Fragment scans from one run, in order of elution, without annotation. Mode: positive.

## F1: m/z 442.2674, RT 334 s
strong (>30%): 62.928 64.927 67.054 77.038 81.069 89.060
medium (5-30%): 69.069 70.065 71.050 71.085 73.028 79.054 87.044 91.054 93.069 95.085 133.084 227.198

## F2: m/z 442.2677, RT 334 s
strong (>30%): 62.929 64.927 67.054 77.038 89.059
medium (5-30%): 65.038 69.069 70.065 71.085 73.029 79.054 81.069 87.043 91.054 93.069 95.084 109.101 133.085

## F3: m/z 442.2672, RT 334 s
strong (>30%): 62.929 64.927 67.053 77.039 89.059 91.054
medium (5-30%): 69.070 70.064 71.049 71.085 73.028 79.054 81.070 87.044 93.069 95.085 123.080 133.086

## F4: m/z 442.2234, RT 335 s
strong (>30%): 62.922 64.921 67.047 77.030 89.051 91.045
medium (5-30%): 69.063 70.059 71.041 71.078 79.046 81.061 87.035 93.060 95.075 105.059 133.072 227.178

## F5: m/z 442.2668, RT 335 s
strong (>30%): 62.929 64.927 67.053 70.065 77.038 79.054 89.059
medium (5-30%): 69.069 71.049 71.084 73.028 81.069 83.085 87.043 91.054 93.069 95.086 227.200

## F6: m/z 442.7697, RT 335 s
strong (>30%): 62.929 64.927 67.054 70.065 71.085 89.059 91.053
medium (5-30%): 65.038 69.070 71.048 73.028 77.038 79.054 80.052 81.069 87.043 95.085 109.101

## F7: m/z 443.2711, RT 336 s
strong (>30%): 62.929 64.927 67.054 77.038 89.059 91.054
medium (5-30%): 65.038 69.070 70.065 71.049 71.085 73.028 79.054 81.069 83.086 87.044 95.085 133.087

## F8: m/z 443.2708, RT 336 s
strong (>30%): 62.928 64.927 67.053 77.038 81.069 89.059 91.054
medium (5-30%): 69.069 70.064 71.049 71.085 73.028 79.054 83.085 87.044 93.069 95.085 133.085

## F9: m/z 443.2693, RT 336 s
strong (>30%): 62.929 64.927 67.054 70.065 77.037 89.059 91.054
medium (5-30%): 65.039 69.070 71.049 71.085 73.028 79.053 81.070 87.044 93.069 95.085 133.085

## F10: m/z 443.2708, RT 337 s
strong (>30%): 62.928 64.927 67.054 77.038 81.069 89.059 91.054
medium (5-30%): 65.038 69.070 70.065 71.085 79.054 83.085 87.044 93.070 95.085 109.100 133.085

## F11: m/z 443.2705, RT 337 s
strong (>30%): 62.929 64.927 67.054 89.059 95.085
medium (5-30%): 69.070 70.064 71.048 71.085 73.028 77.038 79.054 81.069 83.085 87.043 91.054 93.069 107.085

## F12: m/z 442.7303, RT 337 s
strong (>30%): 62.922 64.921 67.048 70.058 77.030 89.050 91.045
medium (5-30%): 69.062 71.078 73.021 79.046 81.061 83.077 87.035 93.060 95.075 105.058 107.074

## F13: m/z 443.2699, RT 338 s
strong (>30%): 62.929 64.927 67.054 69.069 77.038 89.059 91.054
medium (5-30%): 65.038 70.065 71.049 71.085 79.054 81.069 87.044 93.069 95.084 105.070 133.085

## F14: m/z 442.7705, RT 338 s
strong (>30%): 62.929 64.927 67.054 69.069 77.038 89.059
medium (5-30%): 70.065 71.049 71.085 73.027 79.054 81.069 87.044 88.075 91.054 93.069 95.085 133.085

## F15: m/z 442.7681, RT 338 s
strong (>30%): 62.929 64.927 67.054 69.069 77.038 89.059
medium (5-30%): 60.043 70.065 71.049 71.085 73.028 79.053 81.069 87.043 88.075 91.054 95.085 133.087

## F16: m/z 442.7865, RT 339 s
strong (>30%): 62.929 64.927 89.059
medium (5-30%): 65.038 67.054 69.070 70.065 71.049 71.085 73.028 77.038 79.053 81.070 87.044 91.053 93.069 95.085 133.085

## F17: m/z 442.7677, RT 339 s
strong (>30%): 62.929 64.927 67.054 69.070 70.065 77.038 81.070 89.059
medium (5-30%): 65.038 71.049 71.085 73.028 79.054 87.044 91.054 93.068 95.085 133.086

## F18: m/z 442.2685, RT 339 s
strong (>30%): 62.929 64.927 71.085 77.038 89.059 91.054
medium (5-30%): 65.038 67.054 69.069 70.065 71.048 73.028 79.054 81.069 83.085 87.043 95.085 107.084

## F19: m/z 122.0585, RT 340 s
strong (>30%): 62.929 64.927 67.054 70.065 71.085 77.038 89.059 91.054
medium (5-30%): 65.038 69.070 73.028 79.054 81.069 83.085 85.101 87.044 93.069 95.085

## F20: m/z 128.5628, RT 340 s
strong (>30%): 62.929 64.927 70.065 77.038 81.069 89.059 91.054
medium (5-30%): 67.054 69.070 71.049 71.085 73.028 79.053 87.044 93.069 95.085 107.085 119.084

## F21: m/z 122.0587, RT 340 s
strong (>30%): 62.929 64.927 67.053 69.070 77.038 89.059 91.054
medium (5-30%): 70.065 71.049 71.085 73.028 79.054 81.070 83.085 87.043 93.069 95.085 105.069

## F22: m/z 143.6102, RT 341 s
strong (>30%): 62.929 64.927 67.054 70.065 77.038 79.054 81.069 89.060 91.054
medium (5-30%): 60.081 69.069 71.085 73.028 87.043 88.075 93.069 95.084 133.086

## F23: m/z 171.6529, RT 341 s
strong (>30%): 62.929 64.927 67.054 70.065 71.085 77.038 89.059 91.054
medium (5-30%): 69.070 71.048 73.028 73.064 79.054 81.069 87.043 93.069 95.084 133.086

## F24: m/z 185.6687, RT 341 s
strong (>30%): 62.929 64.927 67.054 70.064 71.085 77.038 89.059 91.054
medium (5-30%): 69.069 71.049 73.028 79.054 81.070 87.044 88.075 93.069 95.085 133.087

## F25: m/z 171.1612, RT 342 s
strong (>30%): 62.929 64.927 67.054 69.070 70.065 77.038 81.070 89.059 91.053
medium (5-30%): 65.039 71.085 73.028 79.054 85.101 87.045 93.069 95.085 133.086

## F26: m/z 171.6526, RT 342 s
strong (>30%): 62.929 64.927 67.053 69.069 70.065 71.085 77.038 81.070 89.059 91.054
medium (5-30%): 60.080 73.029 79.053 87.044 93.069 95.085 109.101 133.086

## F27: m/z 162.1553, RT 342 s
strong (>30%): 62.929 64.927 67.054 69.069 70.065 71.085 77.038 79.054 81.069 89.059 91.054 95.085
medium (5-30%): 60.080 65.038 71.048 73.028 87.043 93.069

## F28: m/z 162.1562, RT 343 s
strong (>30%): 62.928 64.927 67.054 69.070 70.065 77.038 79.054 81.070 89.060 91.054
medium (5-30%): 71.085 73.028 87.043 88.075 93.069 95.085 109.100 133.086

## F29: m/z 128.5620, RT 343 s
strong (>30%): 62.929 64.927 67.054 69.070 70.065 71.085 77.038 79.053 81.069 89.059 91.054
medium (5-30%): 60.080 65.038 71.049 87.043 93.070 95.085 107.084

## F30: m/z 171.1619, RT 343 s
strong (>30%): 62.929 64.927 67.054 69.070 70.065 71.085 77.038 81.070 89.059 91.054
medium (5-30%): 65.038 73.028 79.054 83.086 87.044 93.069 95.085 133.085

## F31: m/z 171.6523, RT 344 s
strong (>30%): 62.929 64.927 67.054 69.069 70.065 71.085 77.038 81.069 89.059 91.054
medium (5-30%): 65.038 71.049 73.028 79.053 87.043 93.069 95.085 105.068

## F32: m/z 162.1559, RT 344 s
strong (>30%): 62.929 64.927 67.054 69.069 70.065 71.085 77.038 79.054 81.069 89.059 91.053
medium (5-30%): 60.081 65.038 73.028 83.085 95.085 109.101 133.087

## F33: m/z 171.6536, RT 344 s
strong (>30%): 62.929 64.927 67.054 69.070 70.065 71.085 77.038 81.069 89.059 91.054 95.085
medium (5-30%): 65.038 71.049 73.028 79.054 85.101 87.044 93.068

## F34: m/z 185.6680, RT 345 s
strong (>30%): 62.929 64.927 67.054 69.070 71.085 77.038 89.059 91.054
medium (5-30%): 70.065 73.028 79.054 81.069 83.085 85.100 87.043 93.069 95.085 133.086

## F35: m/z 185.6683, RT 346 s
strong (>30%): 62.929 64.927 67.054 69.069 71.085 77.038 81.070 89.059 91.054
medium (5-30%): 70.065 73.028 79.054 83.085 85.101 87.044 93.069 95.085 133.085

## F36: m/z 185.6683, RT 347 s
strong (>30%): 62.928 67.054 71.085 81.069 89.059
medium (5-30%): 64.926 65.038 69.070 70.064 71.049 73.028 77.039 79.054 87.044 91.054 93.069 95.085 133.086

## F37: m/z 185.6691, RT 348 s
strong (>30%): 62.929 89.059
medium (5-30%): 64.926 67.054 69.069 70.065 71.049 71.085 77.038 79.053 81.070 83.085 87.043 91.054 93.069 95.085 109.100 133.086

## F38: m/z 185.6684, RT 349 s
strong (>30%): 62.929 89.059
medium (5-30%): 64.927 67.054 69.069 70.065 71.086 73.028 77.038 79.054 81.069 83.085 85.101 87.044 91.054 93.069 95.085 133.086

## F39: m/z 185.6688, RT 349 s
strong (>30%): 62.929 89.059
medium (5-30%): 60.081 64.927 67.054 69.069 70.065 71.048 71.085 77.038 79.054 81.069 83.086 87.044 91.054 93.069 95.085 133.085

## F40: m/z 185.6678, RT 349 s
strong (>30%): 62.929 89.059
medium (5-30%): 64.927 67.054 69.069 70.065 71.085 73.028 77.038 79.054 81.069 83.085 87.043 91.054 93.069 95.085 109.100 133.085

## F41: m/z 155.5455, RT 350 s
strong (>30%): 89.059
medium (5-30%): 60.081 62.929 64.927 67.054 69.070 70.065 71.085 73.028 77.038 79.054 81.070 87.044 91.054 93.069 95.085 109.100 133.085

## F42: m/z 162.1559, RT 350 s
strong (>30%): 62.929 89.059
medium (5-30%): 60.080 64.927 67.054 69.069 70.064 71.085 73.028 77.038 79.053 81.069 87.044 91.054 93.069 95.084 109.100 133.085

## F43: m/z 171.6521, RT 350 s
strong (>30%): 89.059
medium (5-30%): 60.081 62.929 64.927 67.054 69.069 70.065 71.085 77.038 79.054 81.069 83.085 87.043 91.053 93.069 95.085 109.100 133.086

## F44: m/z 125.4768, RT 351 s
strong (>30%): 89.059
medium (5-30%): 60.081 62.929 64.927 67.054 69.069 70.064 71.085 73.028 77.038 79.054 81.069 83.085 87.043 91.054 93.069 95.085 109.100

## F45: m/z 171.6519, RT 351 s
strong (>30%): 89.059
medium (5-30%): 60.081 62.929 64.927 67.054 69.069 70.065 71.085 73.028 77.038 79.054 81.069 83.085 87.043 91.053 95.085 109.100 133.085

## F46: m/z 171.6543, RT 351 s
strong (>30%): 89.059
medium (5-30%): 60.081 62.929 64.927 67.054 69.069 70.065 71.049 71.085 73.028 77.038 79.053 81.070 85.101 87.044 91.054 95.085 133.085

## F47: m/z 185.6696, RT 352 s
strong (>30%): 89.059
medium (5-30%): 60.080 62.929 64.926 67.054 69.069 70.065 71.085 73.028 77.038 79.053 81.069 87.044 91.054 93.070 95.085 109.100 133.085

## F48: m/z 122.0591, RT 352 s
strong (>30%): 89.059
medium (5-30%): 60.080 62.928 64.927 67.054 69.069 70.065 71.085 73.028 77.038 79.054 81.069 83.085 87.044 91.053 93.070 95.085 109.101

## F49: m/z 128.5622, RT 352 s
strong (>30%): 89.059
medium (5-30%): 60.081 62.929 64.927 67.053 69.069 70.065 71.049 71.085 73.028 77.038 79.054 81.069 83.085 87.043 91.053 93.068 95.085

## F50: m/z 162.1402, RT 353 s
strong (>30%): 62.922 89.051
medium (5-30%): 60.075 64.921 67.047 69.063 70.058 71.041 71.078 73.021 77.031 79.045 81.061 83.077 87.035 91.045 95.075 133.072

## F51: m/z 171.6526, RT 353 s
strong (>30%): 62.929 89.059
medium (5-30%): 60.081 64.927 67.054 69.070 70.064 71.049 71.085 77.038 79.054 81.069 83.085 87.044 91.054 93.069 95.085 133.085

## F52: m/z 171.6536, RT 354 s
strong (>30%): 62.929 89.059
medium (5-30%): 60.080 64.926 67.054 69.069 70.065 71.085 73.028 77.038 79.053 81.070 85.100 87.044 91.053 93.069 95.085 133.085

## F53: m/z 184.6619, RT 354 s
strong (>30%): 62.929 89.059
medium (5-30%): 60.080 64.926 67.054 69.069 70.065 71.049 71.085 73.028 77.038 81.069 83.085 87.043 91.053 93.069 95.084 133.085

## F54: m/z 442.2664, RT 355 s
strong (>30%): 62.929 89.059
medium (5-30%): 60.081 64.927 67.054 69.069 70.065 71.085 73.028 77.038 79.054 81.069 83.085 87.044 91.053 93.069 95.085 133.086

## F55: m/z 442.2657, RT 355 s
strong (>30%): 62.929 89.059
medium (5-30%): 64.927 67.053 69.070 70.065 71.085 73.028 77.038 79.054 81.069 83.085 85.100 87.044 91.054 93.069 95.085 133.086

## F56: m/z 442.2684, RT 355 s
strong (>30%): 62.928 69.070 71.085 89.059
medium (5-30%): 64.927 67.053 70.065 73.028 77.038 79.053 81.069 83.086 85.101 87.043 91.053 93.069 95.085 133.085

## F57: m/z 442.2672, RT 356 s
strong (>30%): 62.929 69.070 89.059
medium (5-30%): 60.080 64.927 67.054 70.065 71.085 73.028 77.038 79.054 81.069 83.085 85.101 87.043 91.054 95.085 133.086

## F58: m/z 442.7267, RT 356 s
strong (>30%): 62.922 69.063 89.051
medium (5-30%): 64.920 67.047 70.058 71.078 73.021 77.031 79.046 81.062 83.077 85.092 87.035 91.045 93.060 95.076 133.072

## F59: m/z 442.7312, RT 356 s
strong (>30%): 62.923 89.051
medium (5-30%): 60.075 64.921 67.048 69.064 70.059 71.079 73.021 77.032 79.046 81.062 83.078 87.036 91.045 93.061 95.076 133.074

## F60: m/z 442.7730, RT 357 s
strong (>30%): 62.929 89.059
medium (5-30%): 60.081 64.927 67.054 69.070 70.065 71.085 73.028 77.038 79.054 81.070 83.085 87.044 91.054 95.085 109.100 133.086

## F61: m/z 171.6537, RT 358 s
strong (>30%): 62.929 64.927 67.054 69.069 71.085 89.059
medium (5-30%): 70.065 73.028 77.038 79.054 81.069 83.085 85.101 87.044 91.054 93.069 95.084 133.086

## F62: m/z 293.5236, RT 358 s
strong (>30%): 62.929 71.085 89.059
medium (5-30%): 64.927 67.054 69.070 70.065 71.049 77.038 79.053 81.069 83.085 85.101 87.044 91.054 93.068 95.084 133.085

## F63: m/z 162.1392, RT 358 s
strong (>30%): 62.922 69.063 71.078 89.050
medium (5-30%): 64.920 67.047 70.058 73.022 77.030 79.046 81.062 83.077 85.093 87.035 91.044 95.075 109.089 133.072

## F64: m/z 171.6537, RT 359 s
strong (>30%): 62.929 71.085 89.060
medium (5-30%): 60.080 64.927 67.054 69.069 70.065 71.049 73.028 77.039 79.054 81.070 87.044 91.054 95.084 109.100 133.085

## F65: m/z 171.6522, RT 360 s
strong (>30%): 62.928 69.069 71.085 89.059
medium (5-30%): 60.044 64.927 67.054 70.064 73.028 77.038 79.054 81.069 83.085 85.100 87.044 91.054 95.085 133.085

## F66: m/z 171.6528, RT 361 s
strong (>30%): 62.929 71.085 89.059
medium (5-30%): 60.081 64.927 67.054 69.069 70.065 71.048 77.038 79.053 81.070 83.085 85.100 87.044 91.053 95.085 133.086

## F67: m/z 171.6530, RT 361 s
strong (>30%): 62.929 89.059
medium (5-30%): 60.044 64.926 67.054 69.069 70.066 71.085 77.038 79.054 81.069 83.085 85.101 91.054 93.069 95.084 109.100 133.086

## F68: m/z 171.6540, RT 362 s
strong (>30%): 62.929 69.070 71.085 89.059
medium (5-30%): 64.927 67.054 70.064 71.049 73.064 77.038 79.054 81.069 85.101 87.043 91.054 95.085 109.101 133.086

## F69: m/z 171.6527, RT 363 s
strong (>30%): 62.929 71.085 89.059
medium (5-30%): 60.044 60.080 64.927 67.054 69.070 70.065 77.038 79.054 81.069 83.085 85.101 87.043 91.054 95.085 133.087

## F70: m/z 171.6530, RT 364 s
strong (>30%): 62.929 69.069 71.085 89.059
medium (5-30%): 64.927 67.054 70.065 73.064 77.038 79.054 81.070 83.085 85.101 87.043 91.054 95.085 109.100 133.086

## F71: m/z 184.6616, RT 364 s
strong (>30%): 62.929 64.927 71.085 77.038 81.069 89.059
medium (5-30%): 67.054 69.070 71.049 73.028 73.064 79.054 83.085 85.101 91.054 93.069 95.085 133.085

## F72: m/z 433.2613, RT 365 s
strong (>30%): 62.929 67.054 69.069 71.085 81.069 89.059
medium (5-30%): 64.927 70.065 71.049 73.028 77.038 79.053 83.085 85.100 87.043 91.054 95.084 133.086

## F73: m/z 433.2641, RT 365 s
strong (>30%): 62.929 69.070 71.085 89.059
medium (5-30%): 60.081 64.927 67.054 70.065 71.050 73.028 77.038 79.054 81.069 87.043 91.053 93.069 95.085 133.086

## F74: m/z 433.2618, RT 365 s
strong (>30%): 62.928 69.069 70.065 71.085 89.059
medium (5-30%): 64.927 67.054 71.049 77.038 79.054 81.070 83.084 85.101 87.044 91.054 95.084 109.101 133.086

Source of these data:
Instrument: 6540 Q-TOF LC/MS
Preparation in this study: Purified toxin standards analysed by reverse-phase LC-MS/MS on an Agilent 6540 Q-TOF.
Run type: standard
Material: azaspiracid AZA-6
Data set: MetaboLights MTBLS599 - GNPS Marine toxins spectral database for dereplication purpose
